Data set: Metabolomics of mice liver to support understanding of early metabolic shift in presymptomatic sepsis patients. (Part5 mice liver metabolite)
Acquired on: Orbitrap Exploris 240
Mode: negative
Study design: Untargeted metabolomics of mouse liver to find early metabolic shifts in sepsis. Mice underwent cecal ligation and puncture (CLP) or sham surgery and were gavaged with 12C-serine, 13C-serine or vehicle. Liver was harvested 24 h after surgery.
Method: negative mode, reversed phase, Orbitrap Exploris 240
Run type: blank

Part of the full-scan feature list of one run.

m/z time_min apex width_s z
324.847 14.13 2.3e4 7 -
154.974 14.14 3.9e4 19 -
385.163 14.14 3.6e4 12 -
654.806 14.14 3.4e4 7 -
100.953 14.14 3.0e4 9 -
186.934 14.14 3.0e4 10 -
168.836 14.16 4.0e4 43 -
557.814 14.16 3.2e4 10 -
525.771 14.16 3.1e4 8 -
417.849 14.16 3.1e4 7 -
292.883 14.17 3.9e4 18 -
294.880 14.17 3.6e4 40 -
218.868 14.17 3.2e4 3 -
454.135 14.17 2.8e4 6 -
216.870 14.18 4.0e4 26 -
199.851 14.18 3.4e4 8 -
208.977 14.18 3.3e4 3 -
156.895 14.18 2.9e4 5 -
644.850 14.18 2.8e4 3 -
129.933 14.18 2.5e4 9 -
624.754 14.19 4.5e4 48 -
598.854 14.19 3.9e4 43 -
231.871 14.19 3.7e4 35 -
579.812 14.19 3.4e4 24 -
166.994 14.19 3.4e4 5 -
228.897 14.19 3.4e4 22 -
407.879 14.19 3.2e4 14 -
553.876 14.19 2.6e4 5 -
606.788 14.20 3.9e4 9 -
186.853 14.20 3.1e4 5 -
119.033 14.20 3.0e4 7 -
522.775 14.20 2.9e4 7 -
159.947 14.20 2.6e4 3 -
308.864 14.20 2.6e4 9 -
318.799 14.20 2.5e4 6 -
212.921 14.21 6.2e4 13 -
173.876 14.21 3.4e4 8 -
102.957 14.21 2.3e4 3 -
233.890 14.22 3.2e4 12 -
246.908 14.22 3.1e4 19 -
433.871 14.22 3.1e4 4 -
494.815 14.22 2.7e4 5 -
297.864 14.22 2.5e4 5 -
336.879 14.22 2.4e4 5 -
372.901 14.23 4.3e4 62 -
316.801 14.23 4.0e4 8 -
398.887 14.23 3.2e4 9 -
203.074 14.24 4.5e4 24 -
147.942 14.24 3.4e4 8 -
99.962 14.24 2.6e4 6 -
261.881 14.25 3.5e4 22 -
199.887 14.26 3.5e4 12 -
539.860 14.26 2.2e4 4 -
312.836 14.28 8.2e4 3 -
225.799 14.28 5.5e4 9 -
197.924 14.28 5.0e4 8 -
143.914 14.28 4.4e4 13 -
120.908 14.28 4.3e4 4 -
86.947 14.28 4.3e4 10 -
500.784 14.28 4.2e4 16 -
561.865 14.28 3.9e4 15 -
222.841 14.28 3.8e4 8 -
468.816 14.28 3.6e4 34 -
115.957 14.28 3.6e4 5 -
397.138 14.28 3.5e4 16 -
229.862 14.28 3.5e4 7 -
128.871 14.28 3.3e4 5 -
176.875 14.28 3.3e4 8 -
189.940 14.28 3.2e4 8 -
778.710 14.28 3.2e4 14 -
131.935 14.28 3.2e4 9 -
464.879 14.28 2.8e4 7 -
463.890 14.29 4.5e4 35 -
186.934 14.29 3.8e4 16 -
340.203 14.29 3.7e4 23 -
474.781 14.29 3.6e4 5 -
157.863 14.29 3.2e4 16 -
538.801 14.29 2.8e4 11 -
482.810 14.29 2.8e4 6 -
462.877 14.30 5.5e4 9 -
262.858 14.30 4.1e4 18 -
321.872 14.30 3.1e4 8 -
657.717 14.30 2.9e4 7 -
244.884 14.30 2.8e4 7 -
218.868 14.31 3.4e4 4 -
384.935 14.32 6.2e4 59 -
166.994 14.32 4.2e4 11 -
305.870 14.32 3.7e4 28 -
404.954 14.32 3.5e4 13 -
306.925 14.32 3.3e4 7 -
488.778 14.32 2.7e4 7 -
316.801 14.33 4.7e4 10 -
518.831 14.33 4.2e4 12 -
306.908 14.33 3.8e4 9 -
266.896 14.33 3.6e4 9 -
215.862 14.33 3.1e4 17 -
583.810 14.33 3.0e4 8 -
256.867 14.33 3.0e4 5 -
444.878 14.33 3.0e4 7 -
388.890 14.33 2.8e4 4 -
304.915 14.34 5.8e4 6 -
278.889 14.34 3.6e4 15 -
466.794 14.34 2.4e4 5 -
309.857 14.35 4.1e4 14 -
594.838 14.35 3.9e4 3 -
544.819 14.35 3.5e4 7 -
276.896 14.35 3.5e4 3 -
187.097 14.35 3.1e4 9 -
678.796 14.35 3.0e4 7 -
130.940 14.35 2.8e4 7 -
325.833 14.36 4.6e4 53 -
319.890 14.36 3.4e4 11 -
228.897 14.36 2.7e4 6 -
172.830 14.37 3.2e4 9 -
186.113 14.37 3.2e4 4 -
328.890 14.37 3.1e4 28 -
309.174 14.37 2.7e4 10 -
446.103 14.39 6.9e4 11 -
168.836 14.39 4.9e4 19 -
265.148 14.39 4.7e4 49 -
330.899 14.39 3.3e4 14 -
320.833 14.39 3.1e4 9 -
234.932 14.39 2.7e4 11 -
440.155 14.40 6.7e4 14 -
428.187 14.40 6.4e4 6 -
365.884 14.40 5.4e4 11 -
465.166 14.40 5.0e4 15 -
597.790 14.40 4.4e4 15 -
417.849 14.40 3.8e4 10 -
225.799 14.40 3.7e4 15 -
287.939 14.40 3.5e4 10 -
290.890 14.40 3.5e4 15 -
404.954 14.40 3.4e4 5 -
138.899 14.40 3.3e4 11 -
131.935 14.40 3.2e4 8 -
197.924 14.40 3.1e4 5 -
538.801 14.40 3.1e4 5 -
308.864 14.40 3.0e4 4 -
445.239 14.41 6.9e4 12 -
542.180 14.41 4.1e4 8 -
501.155 14.41 3.5e4 9 -
156.895 14.41 3.5e4 9 -
191.946 14.41 3.2e4 15 -
766.695 14.41 2.5e4 5 -
456.132 14.42 1.0e5 12 -
466.161 14.42 7.9e4 12 -
452.181 14.42 4.7e4 13 -
455.138 14.42 4.1e4 8 -
342.854 14.42 4.0e4 160 -
591.120 14.42 3.7e4 8 -
442.152 14.42 3.5e4 8 -
84.991 14.42 3.3e4 5 -
480.793 14.42 2.7e4 7 -
384.194 14.43 1.0e5 4 -
470.198 14.43 8.1e4 11 -
473.190 14.43 6.4e4 13 -
410.198 14.43 5.6e4 10 -
404.161 14.43 5.4e4 11 -
135.895 14.43 4.3e4 17 -
385.163 14.43 3.9e4 8 -
284.878 14.43 3.4e4 12 -
538.187 14.43 3.2e4 8 -
369.877 14.43 3.0e4 6 -
172.894 14.44 4.1e4 10 -
327.831 14.44 3.9e4 20 -
151.884 14.44 3.9e4 4 -
297.925 14.44 3.8e4 43 -
133.904 14.44 3.3e4 3 -
450.843 14.44 3.3e4 9 -
199.887 14.44 3.1e4 5 -
348.839 14.44 2.6e4 8 -
712.458 14.45 6.9e4 9 -
575.125 14.45 5.6e4 12 -
503.156 14.45 5.0e4 13 -
188.888 14.45 3.9e4 47 -
343.893 14.45 2.9e4 7 -
472.197 14.45 2.8e4 5 -
475.196 14.46 1.0e5 12 -
487.170 14.46 7.3e4 13 -
451.187 14.46 4.4e4 7 -
236.920 14.46 3.5e4 51 -
403.165 14.46 3.1e4 7 -
633.166 14.47 7.3e4 13 -
203.074 14.47 3.6e4 16 -
325.907 14.47 3.5e4 16 -
294.880 14.47 3.4e4 17 -
330.899 14.47 3.2e4 7 -
444.106 14.48 6.5e4 14 -
498.850 14.48 3.8e4 14 -
328.890 14.48 3.6e4 14 -
236.879 14.48 3.5e4 7 -
187.889 14.48 3.5e4 18 -
388.890 14.48 3.0e4 14 -
344.864 14.48 2.9e4 9 -
129.933 14.48 2.9e4 7 -
793.690 14.48 2.7e4 7 -
519.778 14.49 3.8e4 14 -
184.890 14.49 3.7e4 23 -
159.887 14.49 3.3e4 7 -
101.981 14.49 3.1e4 7 -
256.921 14.49 2.9e4 4 -
130.984 14.49 2.8e4 4 -
304.915 14.51 6.1e4 13 -
461.216 14.51 5.6e4 14 -
544.818 14.51 3.9e4 24 -
672.780 14.51 3.7e4 7 -
147.942 14.51 2.5e4 7 -
398.887 14.52 4.7e4 15 -
404.954 14.52 3.4e4 19 -
414.851 14.52 3.4e4 23 -
324.835 14.52 3.1e4 34 -
75.009 14.52 3.1e4 18 -
166.994 14.53 3.6e4 8 -
155.897 14.53 3.4e4 26 -
482.810 14.53 2.5e4 5 -
151.884 14.54 4.2e4 25 -
738.767 14.54 4.1e4 19 -
244.884 14.54 2.7e4 8 -
246.908 14.55 3.9e4 7 -
302.874 14.55 3.6e4 12 -
426.103 14.55 3.5e4 5 -
474.781 14.55 3.4e4 14 -
219.845 14.55 3.1e4 8 -
187.097 14.56 3.2e4 6 -
190.923 14.56 3.1e4 22 -
154.974 14.56 3.1e4 7 -
233.890 14.57 3.7e4 12 -
306.925 14.57 2.8e4 5 -
455.786 14.57 2.7e4 8 -
556.791 14.57 2.5e4 7 -
308.863 14.58 3.6e4 8 -
178.960 14.58 3.5e4 4 -
204.974 14.58 3.4e4 12 -
669.749 14.58 2.9e4 6 -
319.890 14.58 2.7e4 3 -
250.884 14.59 3.6e4 5 -
130.940 14.59 2.7e4 6 -
251.938 14.60 3.3e4 14 -
260.902 14.60 3.2e4 13 -
624.707 14.60 2.8e4 12 -
306.908 14.60 2.4e4 6 -
418.846 14.61 6.2e4 18 -
115.957 14.61 3.4e4 9 -
187.873 14.61 3.4e4 3 -
482.811 14.61 3.4e4 9 -
156.895 14.61 3.2e4 14 -
227.887 14.61 2.7e4 22 -
189.940 14.61 2.5e4 7 -
256.867 14.63 3.4e4 12 -
793.691 14.63 2.8e4 5 -
191.932 14.64 4.9e4 55 -
218.952 14.65 3.1e4 10 -
220.945 14.66 2.9e4 8 -
209.928 14.66 2.4e4 4 -
292.883 14.67 3.8e4 22 -
468.816 14.67 3.7e4 14 -
193.997 14.67 3.3e4 9 -
159.887 14.67 3.0e4 6 -
426.103 14.67 2.9e4 6 -
344.864 14.67 2.7e4 16 -
336.879 14.67 2.6e4 7 -
102.957 14.67 2.4e4 6 -
349.867 14.68 4.2e4 11 -
437.814 14.68 3.5e4 32 -
231.871 14.68 3.0e4 18 -
495.791 14.68 2.7e4 5 -
414.851 14.69 4.2e4 8 -
624.754 14.69 3.9e4 24 -
176.949 14.69 3.8e4 48 -
224.908 14.69 3.7e4 24 -
284.878 14.69 3.4e4 6 -
290.890 14.69 3.0e4 17 -
117.000 14.69 2.7e4 5 -
312.836 14.70 1.0e5 4 -
235.827 14.70 9.8e4 4 -
251.915 14.70 6.6e4 15 -
350.858 14.70 6.3e4 9 -
385.163 14.70 4.9e4 25 -
222.841 14.70 4.2e4 9 -
102.942 14.70 4.2e4 8 -
527.808 14.70 3.9e4 27 -
186.934 14.70 3.8e4 11 -
397.138 14.70 3.6e4 4 -
321.872 14.70 3.5e4 9 -
594.838 14.70 3.4e4 30 -
181.907 14.70 3.3e4 18 -
367.877 14.70 3.2e4 12 -
669.749 14.70 3.2e4 6 -
234.932 14.70 2.8e4 5 -
660.709 14.70 2.5e4 6 -
690.750 14.71 3.5e4 7 -
215.862 14.71 2.8e4 4 -
325.833 14.72 4.2e4 16 -
557.871 14.72 4.1e4 46 -
265.148 14.72 4.0e4 15 -
210.867 14.72 3.7e4 24 -
302.874 14.72 3.5e4 5 -
411.880 14.74 6.8e4 37 -
178.949 14.74 4.0e4 9 -
159.878 14.74 2.8e4 12 -
339.807 14.75 4.3e4 38 -
191.843 14.75 3.8e4 24 -
168.836 14.75 3.6e4 5 -
619.767 14.75 3.5e4 32 -
617.766 14.75 3.2e4 7 -
466.794 14.75 3.2e4 3 -
535.807 14.75 2.4e4 9 -
134.875 14.76 3.0e4 6 -
318.798 14.76 2.9e4 9 -
306.924 14.77 3.6e4 4 -
500.784 14.78 6.2e4 18 -
131.935 14.78 3.9e4 8 -
319.890 14.78 3.9e4 13 -
120.908 14.78 3.8e4 15 -
251.938 14.78 3.8e4 9 -
498.850 14.78 3.3e4 9 -
602.765 14.78 2.4e4 3 -
306.908 14.79 2.9e4 9 -
159.947 14.79 2.7e4 4 -
518.831 14.80 3.6e4 22 -
141.936 14.80 3.3e4 16 -
468.816 14.80 2.5e4 4 -
369.878 14.80 2.3e4 4 -
186.853 14.81 3.3e4 9 -
579.811 14.82 3.4e4 7 -
482.811 14.82 2.9e4 9 -
325.907 14.83 3.5e4 7 -
119.033 14.83 3.3e4 7 -
173.876 14.83 3.2e4 11 -
340.203 14.83 3.0e4 7 -
327.831 14.83 2.8e4 5 -
215.862 14.85 3.2e4 8 -
129.933 14.85 3.1e4 3 -
349.904 14.86 3.4e4 3 -
403.849 14.87 3.1e4 3 -
101.981 14.87 3.0e4 5 -
414.851 14.87 2.8e4 5 -
167.923 14.87 2.6e4 12 -
84.991 14.87 2.5e4 5 -
308.864 14.88 4.2e4 4 -
178.961 14.88 3.1e4 4 -
117.000 14.88 2.9e4 6 -
591.762 14.88 2.9e4 8 -
176.875 14.89 3.7e4 9 -
123.911 14.89 3.0e4 3 -
690.750 14.90 2.5e4 7 -
222.841 14.91 4.2e4 5 -
744.048 14.91 3.3e4 4 -
266.919 14.91 2.4e4 5 -
754.077 14.92 4.9e4 5 -
100.905 14.93 4.2e4 6 -
464.803 14.93 3.2e4 5 -
